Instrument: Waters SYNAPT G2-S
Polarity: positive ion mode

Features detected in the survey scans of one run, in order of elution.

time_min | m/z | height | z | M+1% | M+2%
16.45 | 448.248 | 2.5e2 | - | - | -
16.45 | 140.000 | 2.1e2 | - | - | -
16.46 | 176.124 | 2.6e2 | - | - | -
16.46 | 365.219 | 3.6e2 | - | - | -
16.47 | 425.731 | 2.0e2 | - | - | -
16.47 | 343.221 | 3.0e2 | - | - | -
16.47 | 545.327 | 2.4e2 | - | - | -
16.48 | 205.660 | 3.1e2 | - | - | -
16.49 | 284.327 | 3.0e2 | - | - | -
16.49 | 129.100 | 3.0e2 | - | - | -
16.49 | 324.700 | 2.1e2 | - | - | -
16.49 | 403.225 | 3.1e2 | 2 | 54 | -
16.49 | 158.993 | 2.6e2 | - | - | -
16.49 | 332.209 | 2.4e2 | - | - | -
16.49 | 493.277 | 2.0e2 | - | - | -
16.51 | 402.726 | 3.6e2 | - | - | -
16.51 | 447.237 | 3.0e2 | - | - | -
16.51 | 514.303 | 2.4e2 | - | - | -
16.51 | 139.121 | 3.1e2 | - | - | -
16.52 | 758.170 | 2.4e2 | - | - | -
16.52 | 171.146 | 2.7e2 | - | - | -
16.53 | 157.130 | 2.3e2 | - | - | -
16.53 | 514.280 | 2.5e2 | - | - | -
16.56 | 365.219 | 4.3e2 | - | - | -
16.56 | 582.329 | 2.0e2 | - | - | -
16.57 | 447.246 | 3.4e2 | 1 | 35 | -
16.57 | 545.321 | 3.2e2 | - | - | -
16.57 | 387.244 | 2.3e2 | - | - | -
16.57 | 262.192 | 2.2e2 | - | - | -
16.57 | 309.202 | 2.2e2 | - | - | -
16.58 | 365.720 | 2.8e2 | - | - | -
16.60 | 170.124 | 3.0e2 | - | - | -
16.60 | 342.224 | 2.5e2 | - | - | -
16.60 | 158.011 | 2.4e2 | - | - | -
16.61 | 301.673 | 2.2e2 | - | - | -
16.62 | 279.087 | 2.6e2 | - | - | -
16.62 | 291.131 | 4.1e2 | - | - | -
16.62 | 313.176 | 2.1e2 | - | - | -
16.63 | 329.245 | 2.0e2 | - | - | -
16.63 | 332.207 | 2.7e2 | - | - | -
16.63 | 365.217 | 3.7e2 | - | - | -
16.63 | 581.324 | 3.0e2 | - | - | -
16.63 | 276.139 | 2.4e2 | - | - | -
16.63 | 139.999 | 2.0e2 | - | - | -
16.64 | 446.258 | 3.7e2 | - | - | -
16.64 | 301.670 | 2.9e2 | 2 | 58 | -
16.64 | 386.740 | 3.0e2 | 2 | 34 | -
16.64 | 176.125 | 2.4e2 | - | - | -
16.65 | 425.231 | 2.5e2 | - | - | -
16.65 | 365.229 | 2.3e2 | - | - | -
16.65 | 171.148 | 2.0e2 | - | - | -
16.66 | 205.660 | 2.5e2 | - | - | -
16.66 | 325.211 | 2.3e2 | - | - | -
16.66 | 403.228 | 2.5e2 | - | - | -
16.66 | 117.137 | 2.2e2 | - | - | -
16.67 | 59.059 | 2.2e2 | - | - | -
16.68 | 291.128 | 2.7e2 | - | - | -
16.68 | 364.726 | 3.6e2 | - | - | -
16.68 | 545.324 | 2.5e2 | - | - | -
16.68 | 514.281 | 2.2e2 | - | - | -
16.68 | 360.354 | 2.1e2 | - | - | -
16.69 | 365.223 | 3.9e2 | 2 | 39 | -
16.69 | 176.124 | 2.3e2 | - | - | -
16.70 | 376.235 | 2.1e2 | - | - | -
16.70 | 129.100 | 2.4e2 | - | - | -
16.71 | 343.212 | 2.1e2 | - | - | -
16.73 | 158.993 | 3.3e2 | - | - | -
16.73 | 342.222 | 2.0e2 | - | - | -
16.73 | 404.225 | 2.0e2 | - | - | -
16.74 | 513.300 | 4.0e2 | - | - | -
16.74 | 308.226 | 2.0e2 | - | - | -
16.74 | 332.206 | 3.5e2 | - | - | -
16.75 | 301.668 | 2.1e2 | - | - | -
16.75 | 364.729 | 2.3e2 | - | - | -
16.78 | 284.323 | 3.4e2 | - | - | -
16.78 | 343.221 | 4.0e2 | - | - | -
16.79 | 365.218 | 3.7e2 | - | - | -
16.79 | 158.994 | 3.5e2 | - | - | -
16.79 | 446.254 | 2.4e2 | - | - | -
16.79 | 285.329 | 2.1e2 | - | - | -
16.79 | 398.247 | 2.0e2 | - | - | -
16.79 | 365.222 | 3.6e2 | - | - | -
16.79 | 546.308 | 2.1e2 | - | - | -
16.80 | 239.687 | 2.2e2 | - | - | -
16.80 | 446.259 | 3.7e2 | - | - | -
16.81 | 279.086 | 2.0e2 | - | - | -
16.81 | 329.244 | 3.7e2 | - | - | -
16.81 | 436.745 | 3.2e2 | - | - | -
16.81 | 403.726 | 2.5e2 | - | - | -
16.81 | 581.330 | 2.3e2 | - | - | -
16.83 | 402.725 | 3.7e2 | - | - | -
16.84 | 545.324 | 2.4e2 | - | - | -
16.85 | 325.204 | 2.5e2 | - | - | -
16.86 | 364.726 | 3.5e2 | - | - | -
16.86 | 171.146 | 2.6e2 | - | - | -
16.86 | 560.319 | 2.5e2 | - | - | -
16.86 | 376.730 | 2.0e2 | - | - | -
16.87 | 350.237 | 2.5e2 | - | - | -
16.88 | 139.999 | 2.5e2 | - | - | -
16.88 | 291.135 | 2.3e2 | - | - | -
16.89 | 250.210 | 2.2e2 | - | - | -
16.89 | 170.125 | 4.3e2 | - | - | -
16.90 | 301.672 | 2.0e2 | - | - | -
16.91 | 158.993 | 4.2e2 | - | - | -
16.92 | 446.263 | 3.7e2 | - | - | -
16.92 | 205.660 | 2.5e2 | - | - | -
16.92 | 425.730 | 2.4e2 | - | - | -
16.92 | 350.235 | 2.4e2 | - | - | -
16.92 | 448.246 | 2.3e2 | - | - | -
16.93 | 386.741 | 3.6e2 | - | - | -
16.93 | 325.209 | 2.5e2 | - | - | -
16.93 | 545.325 | 2.5e2 | - | - | -
16.93 | 139.120 | 3.3e2 | - | - | -
16.93 | 425.227 | 2.2e2 | - | - | -
16.93 | 365.230 | 2.7e2 | - | - | -
16.93 | 158.010 | 2.6e2 | - | - | -
16.94 | 250.212 | 4.3e2 | - | - | -
16.94 | 402.728 | 3.2e2 | - | - | -
16.94 | 171.146 | 2.9e2 | - | - | -
16.94 | 648.362 | 2.2e2 | - | - | -
16.95 | 117.137 | 2.1e2 | - | - | -
16.95 | 545.322 | 2.7e2 | - | - | -
16.97 | 365.722 | 2.2e2 | - | - | -
16.97 | 581.322 | 2.1e2 | - | - | -
16.97 | 170.127 | 2.6e2 | - | - | -
16.98 | 59.060 | 2.8e2 | - | - | -
17.01 | 176.123 | 2.2e2 | - | - | -
17.01 | 158.994 | 3.5e2 | - | - | -
17.01 | 545.331 | 2.2e2 | - | - | -
17.01 | 513.300 | 2.9e2 | - | - | -
17.02 | 140.000 | 3.9e2 | - | - | -
17.03 | 309.203 | 2.1e2 | - | - | -
17.04 | 446.253 | 3.3e2 | - | - | -
17.04 | 402.728 | 2.7e2 | - | - | -
17.04 | 387.240 | 2.1e2 | - | - | -
17.05 | 364.728 | 2.6e2 | 2 | 64 | -
17.05 | 386.736 | 2.3e2 | - | - | -
17.05 | 331.712 | 2.1e2 | - | - | -
17.05 | 447.251 | 2.4e2 | - | - | -
17.06 | 325.209 | 2.0e2 | - | - | -
17.06 | 514.285 | 2.1e2 | - | - | -
17.07 | 239.686 | 2.3e2 | - | - | -
17.07 | 559.341 | 2.2e2 | - | - | -
17.08 | 403.226 | 2.8e2 | - | - | -
17.08 | 279.089 | 2.2e2 | - | - | -
17.08 | 171.145 | 2.5e2 | - | - | -
17.09 | 170.125 | 3.6e2 | - | - | -
17.09 | 425.233 | 2.5e2 | - | - | -
17.12 | 447.241 | 3.9e2 | - | - | -
17.12 | 386.740 | 2.6e2 | - | - | -
17.13 | 291.131 | 3.7e2 | - | - | -
17.13 | 59.060 | 2.3e2 | - | - | -
17.14 | 171.146 | 3.7e2 | - | - | -
17.14 | 343.221 | 2.7e2 | - | - | -
17.14 | 342.721 | 2.5e2 | - | - | -
17.15 | 308.227 | 2.4e2 | - | - | -
17.15 | 491.261 | 2.4e2 | - | - | -
17.15 | 329.240 | 3.0e2 | - | - | -
17.16 | 192.156 | 2.2e2 | - | - | -
17.16 | 403.226 | 2.7e2 | - | - | -
17.16 | 559.340 | 2.4e2 | - | - | -
17.17 | 117.137 | 2.1e2 | - | - | -
17.17 | 513.300 | 2.9e2 | - | - | -
17.17 | 308.703 | 2.4e2 | - | - | -
17.18 | 331.206 | 3.5e2 | - | - | -
17.18 | 329.244 | 3.4e2 | - | - | -
17.19 | 140.000 | 3.2e2 | - | - | -
17.19 | 291.137 | 2.1e2 | - | - | -
17.19 | 364.727 | 3.8e2 | - | - | -
17.19 | 129.100 | 3.2e2 | - | - | -
17.20 | 402.727 | 4.2e2 | - | - | -
17.20 | 386.742 | 2.8e2 | - | - | -
17.20 | 365.720 | 2.1e2 | - | - | -
17.22 | 399.241 | 2.0e2 | - | - | -
17.22 | 176.123 | 2.0e2 | - | - | -
17.23 | 158.992 | 3.2e2 | - | - | -
17.23 | 770.182 | 2.6e2 | - | - | -
17.23 | 291.131 | 3.8e2 | - | - | -
17.24 | 545.324 | 3.1e2 | 1 | 31 | -
17.24 | 154.974 | 2.3e2 | - | - | -
17.24 | 425.233 | 2.2e2 | - | - | -
17.24 | 514.285 | 2.1e2 | - | - | -
17.25 | 158.994 | 3.2e2 | - | - | -
17.25 | 386.738 | 2.6e2 | - | - | -
17.25 | 325.204 | 2.2e2 | - | - | -
17.26 | 402.723 | 3.3e2 | - | - | -
17.27 | 492.272 | 2.5e2 | - | - | -
17.27 | 513.299 | 2.9e2 | - | - | -
17.28 | 59.060 | 2.6e2 | - | - | -
17.28 | 387.243 | 2.5e2 | - | - | -
17.28 | 560.325 | 2.2e2 | - | - | -
17.28 | 360.354 | 3.6e2 | - | - | -
17.29 | 440.163 | 2.2e2 | - | - | -
17.29 | 129.100 | 2.8e2 | - | - | -
17.29 | 308.226 | 2.0e2 | - | - | -
17.29 | 545.324 | 2.4e2 | - | - | -
17.30 | 341.087 | 3.0e2 | - | - | -
17.30 | 124.022 | 2.1e2 | - | - | -
17.31 | 446.257 | 3.8e2 | - | - | -
17.32 | 403.223 | 2.7e2 | - | - | -
17.32 | 559.341 | 2.1e2 | - | - | -
17.32 | 295.219 | 2.2e2 | - | - | -
17.33 | 139.121 | 2.3e2 | - | - | -
17.34 | 325.207 | 2.2e2 | - | - | -
17.34 | 329.246 | 2.1e2 | - | - | -
17.35 | 285.329 | 2.6e2 | - | - | -
17.35 | 398.251 | 2.6e2 | - | - | -
17.35 | 315.258 | 2.2e2 | - | - | -
17.36 | 403.226 | 2.0e2 | - | - | -
17.36 | 129.100 | 2.3e2 | - | - | -
17.36 | 350.236 | 2.1e2 | - | - | -
17.36 | 365.217 | 2.3e2 | - | - | -
17.37 | 342.713 | 4.2e2 | - | - | -
17.38 | 158.994 | 3.5e2 | - | - | -
17.39 | 376.727 | 2.2e2 | - | - | -
17.40 | 491.270 | 3.1e2 | - | - | -
17.40 | 545.325 | 4.3e2 | - | - | -
17.41 | 308.702 | 2.1e2 | - | - | -
17.42 | 402.724 | 3.0e2 | - | - | -
17.42 | 279.089 | 2.3e2 | - | - | -
17.42 | 365.720 | 2.5e2 | - | - | -
17.42 | 365.219 | 2.1e2 | - | - | -
17.45 | 158.010 | 2.2e2 | - | - | -
17.45 | 343.222 | 2.6e2 | - | - | -
17.46 | 491.267 | 4.1e2 | - | - | -
17.46 | 139.121 | 2.6e2 | - | - | -
17.46 | 262.190 | 2.5e2 | - | - | -
17.46 | 129.099 | 2.5e2 | - | - | -
17.46 | 398.247 | 2.2e2 | - | - | -
17.46 | 331.207 | 4.1e2 | - | - | -
17.46 | 376.239 | 2.1e2 | - | - | -
17.47 | 331.205 | 3.0e2 | - | - | -
17.48 | 308.700 | 2.4e2 | 2 | 44 | -
17.49 | 360.354 | 3.7e2 | - | - | -
17.49 | 329.247 | 2.7e2 | - | - | -
17.49 | 343.216 | 4.0e2 | 2 | 30 | -
17.49 | 386.739 | 2.7e2 | 2 | 66 | -
17.50 | 513.299 | 3.1e2 | - | - | -
17.50 | 491.272 | 3.0e2 | - | - | -
17.50 | 446.257 | 3.6e2 | - | - | -
17.51 | 559.341 | 2.6e2 | - | - | -
17.51 | 158.994 | 4.0e2 | - | - | -
17.51 | 113.949 | 2.2e2 | - | - | -
17.52 | 398.249 | 2.4e2 | - | - | -
17.52 | 59.060 | 2.2e2 | - | - | -
17.52 | 377.170 | 3.6e2 | - | - | -
17.52 | 308.227 | 2.9e2 | - | - | -
17.53 | 154.974 | 2.2e2 | - | - | -
17.53 | 171.145 | 2.8e2 | - | - | -
17.53 | 227.208 | 2.5e2 | - | - | -
17.53 | 492.270 | 2.5e2 | - | - | -
17.54 | 285.328 | 2.8e2 | - | - | -
17.54 | 448.243 | 2.4e2 | - | - | -
17.55 | 139.999 | 3.2e2 | - | - | -
17.56 | 125.105 | 2.1e2 | - | - | -
17.56 | 252.190 | 3.5e2 | - | - | -
17.56 | 365.219 | 2.3e2 | - | - | -
17.57 | 343.219 | 4.0e2 | - | - | -
17.57 | 117.137 | 2.1e2 | - | - | -
17.57 | 387.241 | 3.2e2 | - | - | -
17.58 | 491.273 | 3.4e2 | - | - | -
17.59 | 435.226 | 3.2e2 | - | - | -
17.59 | 291.138 | 3.2e2 | - | - | -
17.59 | 252.191 | 2.8e2 | - | - | -
17.59 | 205.157 | 3.2e2 | - | - | -
17.59 | 291.128 | 2.1e2 | - | - | -
17.60 | 386.741 | 3.4e2 | - | - | -
17.60 | 331.207 | 2.9e2 | - | - | -
17.61 | 139.121 | 2.4e2 | - | - | -
17.61 | 158.993 | 3.5e2 | - | - | -
17.61 | 158.009 | 2.8e2 | - | - | -
17.62 | 343.214 | 2.7e2 | - | - | -
17.62 | 772.197 | 2.7e2 | 1 | 58 | -
17.62 | 365.224 | 2.4e2 | - | - | -
17.62 | 386.736 | 2.8e2 | 1 | 31 | -
17.62 | 205.158 | 2.3e2 | - | - | -
17.62 | 402.724 | 2.1e2 | 2 | 44 | -
17.62 | 252.187 | 2.4e2 | - | - | -
17.63 | 447.252 | 2.7e2 | - | - | -
17.63 | 175.622 | 2.2e2 | - | - | -
17.63 | 386.738 | 3.3e2 | - | - | -
17.63 | 792.164 | 2.6e2 | - | - | -
17.64 | 679.313 | 2.1e2 | - | - | -
17.64 | 492.271 | 3.1e2 | - | - | -
17.64 | 171.147 | 2.9e2 | - | - | -
17.67 | 446.259 | 3.1e2 | - | - | -
17.68 | 308.701 | 2.1e2 | - | - | -
17.69 | 343.219 | 4.2e2 | - | - | -
17.69 | 285.329 | 3.3e2 | - | - | -
17.69 | 125.025 | 2.8e2 | - | - | -
17.70 | 491.272 | 3.2e2 | - | - | -
17.70 | 239.687 | 2.6e2 | - | - | -
17.70 | 295.218 | 2.2e2 | - | - | -
17.70 | 101.007 | 3.2e2 | - | - | -
17.70 | 157.972 | 2.1e2 | - | - | -
17.70 | 125.023 | 3.3e2 | - | - | -
17.71 | 331.206 | 2.9e2 | - | - | -
17.72 | 365.220 | 2.4e2 | - | - | -
17.72 | 82.997 | 3.7e2 | - | - | -
17.72 | 329.244 | 3.7e2 | - | - | -
17.72 | 225.005 | 3.0e2 | - | - | -
17.73 | 325.208 | 2.4e2 | - | - | -
17.73 | 342.715 | 3.9e2 | - | - | -
17.73 | 126.020 | 2.7e2 | - | - | -
17.73 | 104.990 | 2.1e2 | - | - | -
17.74 | 343.214 | 2.3e2 | - | - | -
17.75 | 175.622 | 2.6e2 | - | - | -
17.75 | 448.244 | 2.1e2 | - | - | -
17.76 | 365.224 | 2.9e2 | - | - | -
17.76 | 153.136 | 2.1e2 | - | - | -
17.76 | 325.209 | 2.4e2 | - | - | -
17.77 | 545.324 | 2.9e2 | - | - | -
17.77 | 158.994 | 3.7e2 | - | - | -
17.77 | 226.188 | 2.5e2 | - | - | -
17.77 | 139.120 | 2.2e2 | - | - | -
17.78 | 331.708 | 2.5e2 | - | - | -
17.79 | 513.299 | 3.0e2 | - | - | -
17.79 | 446.258 | 2.9e2 | - | - | -
17.79 | 325.204 | 2.4e2 | - | - | -
17.79 | 343.218 | 2.4e2 | - | - | -
17.79 | 125.026 | 2.2e2 | - | - | -
17.81 | 806.176 | 3.1e2 | - | - | -
17.81 | 143.033 | 2.2e2 | - | - | -
17.81 | 239.684 | 2.0e2 | - | - | -
17.82 | 342.711 | 2.6e2 | - | - | -
17.82 | 154.974 | 2.1e2 | - | - | -
17.83 | 82.996 | 3.3e2 | - | - | -
17.83 | 285.330 | 2.9e2 | - | - | -
17.84 | 513.294 | 3.1e2 | - | - | -
17.84 | 140.000 | 3.0e2 | - | - | -
17.84 | 331.706 | 2.4e2 | - | - | -
17.84 | 492.270 | 2.1e2 | - | - | -
17.85 | 126.019 | 2.4e2 | - | - | -
17.85 | 331.207 | 3.6e2 | - | - | -
17.89 | 226.187 | 3.3e2 | - | - | -
17.90 | 446.259 | 3.5e2 | - | - | -
17.90 | 342.716 | 3.4e2 | - | - | -
17.90 | 129.101 | 2.8e2 | - | - | -
17.90 | 285.327 | 3.4e2 | - | - | -
17.91 | 98.961 | 2.0e2 | - | - | -
17.91 | 398.248 | 2.4e2 | - | - | -
17.93 | 559.339 | 2.3e2 | - | - | -
17.94 | 171.146 | 2.7e2 | - | - | -
17.94 | 308.226 | 2.4e2 | - | - | -
17.94 | 59.060 | 2.3e2 | - | - | -
17.94 | 448.245 | 2.3e2 | - | - | -
17.95 | 218.181 | 3.1e2 | - | - | -
17.95 | 316.242 | 2.4e2 | - | - | -
17.95 | 325.207 | 2.1e2 | - | - | -
17.96 | 398.246 | 2.1e2 | - | - | -
17.96 | 157.971 | 2.9e2 | - | - | -
17.97 | 343.221 | 3.6e2 | - | - | -
17.97 | 331.206 | 3.1e2 | - | - | -
17.98 | 343.224 | 3.2e2 | - | - | -
17.98 | 514.282 | 2.5e2 | - | - | -
17.98 | 376.234 | 2.0e2 | - | - | -
17.99 | 285.328 | 3.0e2 | - | - | -
18.00 | 295.220 | 2.1e2 | - | - | -
18.00 | 331.210 | 2.0e2 | - | - | -
18.00 | 343.217 | 2.4e2 | - | - | -
18.00 | 327.227 | 2.1e2 | - | - | -
18.00 | 446.262 | 2.8e2 | - | - | -
18.00 | 117.137 | 2.7e2 | - | - | -
18.00 | 492.274 | 2.1e2 | - | - | -
18.01 | 308.702 | 2.7e2 | - | - | -
18.01 | 447.250 | 2.5e2 | - | - | -
18.01 | 266.217 | 3.0e2 | - | - | -
18.01 | 387.241 | 2.8e2 | - | - | -
18.02 | 139.120 | 2.4e2 | - | - | -
18.02 | 325.208 | 2.6e2 | - | - | -
18.03 | 457.174 | 2.7e2 | - | - | -
18.03 | 329.243 | 4.0e2 | 1 | 21 | -
18.03 | 446.256 | 2.8e2 | - | - | -
18.03 | 420.754 | 2.0e2 | 2 | 46 | -
18.03 | 171.145 | 2.8e2 | - | - | -
18.04 | 343.223 | 2.7e2 | - | - | -
18.05 | 279.087 | 2.3e2 | - | - | -
18.06 | 325.209 | 2.3e2 | - | - | -
18.08 | 492.268 | 2.2e2 | - | - | -
18.09 | 308.226 | 3.3e2 | - | - | -
18.09 | 285.326 | 3.2e2 | - | - | -
18.09 | 291.131 | 3.1e2 | - | - | -
18.12 | 325.204 | 3.7e2 | - | - | -
18.12 | 361.358 | 2.1e2 | - | - | -
18.14 | 331.207 | 3.4e2 | - | - | -
18.15 | 329.243 | 3.7e2 | - | - | -
18.15 | 285.329 | 4.1e2 | - | - | -
18.15 | 343.219 | 2.3e2 | - | - | -
18.15 | 158.010 | 2.5e2 | - | - | -
18.16 | 331.709 | 2.2e2 | - | - | -
18.17 | 158.009 | 2.9e2 | - | - | -
18.17 | 325.209 | 2.8e2 | - | - | -
18.17 | 157.973 | 2.5e2 | - | - | -
18.18 | 154.975 | 3.0e2 | - | - | -
18.18 | 157.971 | 2.9e2 | - | - | -
18.18 | 343.224 | 2.0e2 | - | - | -
18.18 | 218.181 | 2.5e2 | - | - | -
18.18 | 117.137 | 2.4e2 | - | - | -
18.18 | 113.949 | 2.2e2 | - | - | -
18.18 | 175.622 | 3.6e2 | - | - | -
